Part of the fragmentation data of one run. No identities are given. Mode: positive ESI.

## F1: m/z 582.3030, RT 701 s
86.0962 16
125.0000 17
166.0636 3
184.0734 100
185.0768 6

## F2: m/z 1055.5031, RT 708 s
184.0344 3
185.0419 7
201.0368 7
203.0530 4
227.0882 3
259.0785 8
331.1003 20
332.1032 4
360.1385 12
389.1421 5
400.1699 3
401.1421 36
402.1442 6
441.1731 8
442.1778 3
481.2029 4
521.2352 14
522.2424 4
539.2458 100
540.2494 27
541.2527 6

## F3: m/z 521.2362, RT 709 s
104.1078 1
184.0735 9
521.2357 100

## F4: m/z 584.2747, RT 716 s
86.0963 14
98.9838 4
104.1076 5
125.0001 15
184.0737 100
185.0767 6

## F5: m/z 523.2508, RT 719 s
86.0962 5
184.0738 24
521.2347 43
523.2502 100

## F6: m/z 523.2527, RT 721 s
86.0961 4
184.0737 28
521.2354 32
523.2513 100

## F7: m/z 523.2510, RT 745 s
122.0807 5
184.0736 15
523.2516 100

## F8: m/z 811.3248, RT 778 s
409.1632 74
410.1652 17
411.1697 2
425.1371 100
426.1407 22
427.1371 8

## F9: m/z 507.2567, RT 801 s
86.0965 8
104.1072 2
125.0002 9
184.0734 75
185.0768 4
507.2567 100

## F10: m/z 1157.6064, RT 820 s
365.1053 3
511.2879 28
512.2919 7
513.2921 3
673.3398 100
674.3438 35
675.3461 6

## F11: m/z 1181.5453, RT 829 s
409.1748 100
410.1777 19
795.3605 14
796.3606 5

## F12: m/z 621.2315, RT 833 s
167.9387 13
186.9638 22
212.9161 40
225.9307 31
226.9150 17
227.9265 70
228.9095 40
229.9215 35
232.9219 13
243.9404 27
244.9253 14
245.9374 52
246.9210 40
247.9329 32
248.9174 28
254.9261 18
265.9464 16
267.9419 28
269.9376 22
274.9330 14
540.0058 19
621.2319 100

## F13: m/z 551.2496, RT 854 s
86.0964 13
98.9845 3
104.1072 4
115.0361 3
125.0004 9
149.0202 3
184.0735 85
185.0768 3
217.1950 6
230.9933 12
235.2060 4
249.0043 6
325.2352 100
326.2386 19
341.0504 8
424.2093 3
551.2486 5

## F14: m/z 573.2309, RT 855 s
86.0961 5
125.0003 3
184.0735 20
349.2360 4
387.1180 4
446.1908 3
573.2307 100

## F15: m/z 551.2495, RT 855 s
86.0964 10
104.1068 4
115.0366 3
124.9999 10
149.0211 4
184.0734 82
185.0762 4
212.9829 3
230.9937 11
249.0045 7
325.2350 100
326.2384 18
341.0510 12
424.2084 2
551.2473 7

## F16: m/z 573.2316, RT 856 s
86.0964 4
124.9995 5
184.0731 21
261.0721 3
446.1922 3
573.2307 100

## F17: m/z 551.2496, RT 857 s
86.0965 10
104.1075 3
115.0367 3
124.9997 8
149.0212 3
184.0736 73
185.0776 4
230.9935 11
249.0046 7
325.2354 100
326.2386 18
327.2417 2
341.0511 9
551.2482 6

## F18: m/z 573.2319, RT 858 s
86.0963 4
124.9995 3
184.0736 22
261.0739 4
573.2310 100

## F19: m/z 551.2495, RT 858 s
86.0963 8
104.1071 3
125.0000 7
149.0206 4
184.0733 73
185.0764 4
230.9940 11
239.0919 3
249.0042 7
325.2353 100
326.2384 17
327.2404 3
341.0517 9
551.2490 7

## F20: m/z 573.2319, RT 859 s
86.0961 3
184.0735 12
573.2309 100

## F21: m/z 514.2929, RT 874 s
86.0962 15
98.9835 3
104.1070 3
124.9998 13
146.9818 8
184.0733 100
185.0766 5
307.2257 3
453.2007 5
454.2034 2

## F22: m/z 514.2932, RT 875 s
86.0965 11
125.0000 13
184.0735 100
185.0763 6
453.2023 2
512.2910 3

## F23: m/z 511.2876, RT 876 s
86.0964 19
98.9842 5
104.1072 4
124.9997 14
146.9821 8
184.0734 100
307.2265 3
453.2010 11
511.2881 83

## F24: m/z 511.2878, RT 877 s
86.0965 4
124.9998 5
146.9820 3
184.0736 34
307.2273 2
453.2018 4
511.2881 100

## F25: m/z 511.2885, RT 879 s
86.0963 2
146.9816 2
184.0733 14
307.2282 1
453.2016 3
511.2874 100

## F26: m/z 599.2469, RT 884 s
184.0737 16
375.2523 4
599.2473 100

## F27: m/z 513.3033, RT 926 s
71.0729 2
86.0965 14
98.9841 3
104.1070 2
125.0001 16
184.0735 100
513.3033 22

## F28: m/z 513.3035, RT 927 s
86.0965 7
125.0000 7
184.0735 64
513.3029 100

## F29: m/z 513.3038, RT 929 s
86.0963 2
125.0000 2
146.9816 2
184.0738 13
265.1389 1
455.2174 2
513.3033 100

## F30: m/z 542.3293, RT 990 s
67.0544 3
79.0546 4
81.0700 3
86.0965 24
91.0544 3
104.1072 4
125.0000 15
146.9821 37
184.0735 100
185.0771 5
335.2582 11
336.2613 4
357.2407 6
481.2330 29
482.2375 14
483.2377 3
540.3057 9
542.3243 2

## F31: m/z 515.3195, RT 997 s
86.0963 14
124.9999 15
184.0734 100
515.3179 4

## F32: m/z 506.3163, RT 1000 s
86.0969 12
98.9840 3
125.0000 14
184.0736 100
185.0771 5

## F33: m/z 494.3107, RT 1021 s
86.0964 13
98.9842 3
124.9998 14
184.0734 100
185.0768 6

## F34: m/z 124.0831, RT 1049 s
83.0601 6
122.0972 21
124.0870 100

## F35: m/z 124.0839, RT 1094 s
83.0605 8
106.0654 4
122.0964 24
124.0870 100

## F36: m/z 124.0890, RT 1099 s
83.0600 4
122.0966 23
124.0869 100

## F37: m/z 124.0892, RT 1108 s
83.0605 4
122.0963 26
124.0872 100

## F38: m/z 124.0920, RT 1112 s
83.0608 16
122.0964 100

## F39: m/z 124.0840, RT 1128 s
83.0606 5
122.0965 25
124.0870 100

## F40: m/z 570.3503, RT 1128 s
86.0963 14
125.0003 16
184.0737 100
368.3531 11
568.4588 5

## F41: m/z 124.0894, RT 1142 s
106.0657 4
122.0962 29
124.0868 100

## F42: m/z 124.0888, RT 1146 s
83.0610 4
122.0965 24
124.0871 100

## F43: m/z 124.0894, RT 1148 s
122.0964 34
124.0871 100

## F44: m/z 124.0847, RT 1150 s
83.0602 5
122.0966 36
124.0872 100

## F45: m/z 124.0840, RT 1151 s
83.0602 6
122.0966 30
124.0871 100

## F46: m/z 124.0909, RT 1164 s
83.0600 5
122.0968 36
124.0870 100

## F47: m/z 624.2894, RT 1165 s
212.9149 5
226.9519 5
227.9260 8
228.9100 7
229.9221 5
245.9361 6
246.9217 5
267.9434 5
461.1967 8
462.2006 6
531.2372 6
591.2592 14
592.2621 6
622.0281 100
624.2866 7

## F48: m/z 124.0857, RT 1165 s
83.0608 6
106.0657 4
122.0969 27
124.0874 100

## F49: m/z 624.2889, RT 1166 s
212.9155 7
225.9302 6
226.9522 6
227.9262 10
228.9103 7
245.9366 7
246.9199 7
461.1970 7
462.2001 5
591.2608 16
592.2631 7
622.0286 100
624.2869 9

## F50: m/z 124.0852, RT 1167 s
79.0545 3
83.0606 6
122.0962 26
124.0870 100

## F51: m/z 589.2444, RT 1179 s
412.1656 4
413.1764 5
426.1830 3
427.1926 12
428.1991 9
429.2030 4
441.2075 10
442.2162 12
443.2212 5
455.1848 4
457.2380 9
458.2416 3
471.1798 4
471.2159 4
545.2545 5
589.2442 100

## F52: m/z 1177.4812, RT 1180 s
457.2381 15
458.2430 9
483.2180 6
484.2243 10
485.2334 19
486.2380 9
498.2043 5
502.2364 6
513.2286 19
514.2311 6
529.2244 6
530.2267 5
545.2532 5
589.2440 100
590.2474 37
591.2498 6

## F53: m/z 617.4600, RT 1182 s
617.2406 4
617.4600 100

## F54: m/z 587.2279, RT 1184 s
411.1621 5
424.1685 5
425.1760 15
427.1899 8
438.1814 6
439.1911 16
440.1977 10
441.2061 9
442.2136 8
455.2230 10
456.2271 5
543.2381 5
587.2277 100

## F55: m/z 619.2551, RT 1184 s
225.9301 18
227.9265 22
228.9095 14
229.9225 21
243.9407 15
245.9363 22
485.1958 16
617.2400 14
617.4590 100
619.2539 36

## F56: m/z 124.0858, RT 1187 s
82.0653 4
83.0605 9
106.0648 4
122.0970 31
124.0874 100

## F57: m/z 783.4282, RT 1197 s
555.2216 5
783.4299 100

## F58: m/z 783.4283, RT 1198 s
270.9857 3
329.0280 4
555.2199 5
783.4300 100

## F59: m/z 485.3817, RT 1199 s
485.3808 100

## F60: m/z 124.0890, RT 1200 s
79.0543 5
83.0605 7
122.0965 43
124.0870 100

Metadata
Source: Pseudo-nitzschia multistriata
Instrument: Bruker Daltonics maXis series
Preparation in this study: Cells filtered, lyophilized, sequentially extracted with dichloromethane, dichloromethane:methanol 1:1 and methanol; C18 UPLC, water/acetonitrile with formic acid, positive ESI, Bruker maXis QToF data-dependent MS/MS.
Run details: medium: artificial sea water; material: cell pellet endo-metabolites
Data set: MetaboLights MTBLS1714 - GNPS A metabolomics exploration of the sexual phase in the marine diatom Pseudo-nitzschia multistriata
